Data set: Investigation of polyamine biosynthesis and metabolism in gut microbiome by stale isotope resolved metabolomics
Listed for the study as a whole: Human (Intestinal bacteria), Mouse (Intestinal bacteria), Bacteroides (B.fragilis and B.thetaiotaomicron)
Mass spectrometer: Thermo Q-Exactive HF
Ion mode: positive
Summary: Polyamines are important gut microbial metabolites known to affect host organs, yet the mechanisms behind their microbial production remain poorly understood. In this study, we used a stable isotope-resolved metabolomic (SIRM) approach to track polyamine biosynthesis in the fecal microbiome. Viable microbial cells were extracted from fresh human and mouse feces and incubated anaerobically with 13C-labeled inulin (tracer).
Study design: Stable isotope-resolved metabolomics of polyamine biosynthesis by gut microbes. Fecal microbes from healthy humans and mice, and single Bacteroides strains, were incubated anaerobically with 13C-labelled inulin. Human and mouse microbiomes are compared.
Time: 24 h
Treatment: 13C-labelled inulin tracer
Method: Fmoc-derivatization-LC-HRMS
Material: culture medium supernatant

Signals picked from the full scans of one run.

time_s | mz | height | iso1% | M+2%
477 | 375.177 | 6.0e5 | - | -
477 | 116.053 | 1.7e6 | - | -
477 | 407.164 | 6.2e5 | - | -
478 | 259.075 | 5.9e5 | - | -
478 | 389.183 | 2.7e6 | - | -
478 | 81.070 | 2.4e6 | - | -
478 | 91.039 | 1.9e6 | - | -
478 | 390.186 | 1.4e6 | - | -
478 | 130.122 | 6.3e5 | - | -
478 | 240.101 | 2.6e6 | 17 | -
478 | 257.128 | 2.1e6 | 22 | -
478 | 79.055 | 1.9e6 | - | -
478 | 214.122 | 1.8e6 | - | -
478 | 131.156 | 1.0e6 | - | -
479 | 368.204 | 2.1e6 | - | -
479 | 263.087 | 6.7e5 | - | -
479 | 191.085 | 5.7e5 | - | -
479 | 147.140 | 1.4e6 | - | -
479 | 129.102 | 8.0e5 | - | -
479 | 130.122 | 5.9e5 | - | -
479 | 104.050 | 3.1e6 | 8 | -
479 | 171.113 | 1.4e6 | - | -
479 | 224.128 | 6.9e5 | - | -
479 | 180.080 | 6.6e5 | - | -
480 | 295.287 | 1.9e6 | 13 | 34
480 | 136.021 | 1.8e6 | - | -
480 | 373.303 | 1.2e6 | - | -
480 | 414.265 | 1.0e6 | - | -
480 | 239.211 | 5.2e5 | - | -
481 | 130.199 | 6.4e5 | - | -
481 | 114.091 | 2.9e6 | - | -
481 | 165.091 | 5.9e5 | - | -
482 | 101.096 | 1.6e6 | - | -
482 | 405.188 | 1.1e6 | - | -
482 | 217.107 | 8.0e5 | - | -
482 | 179.020 | 7.1e5 | - | -
482 | 130.119 | 6.4e5 | - | -
482 | 400.232 | 6.0e5 | 13 | -
482 | 85.065 | 1.1e6 | - | -
483 | 181.064 | 2.6e6 | - | -
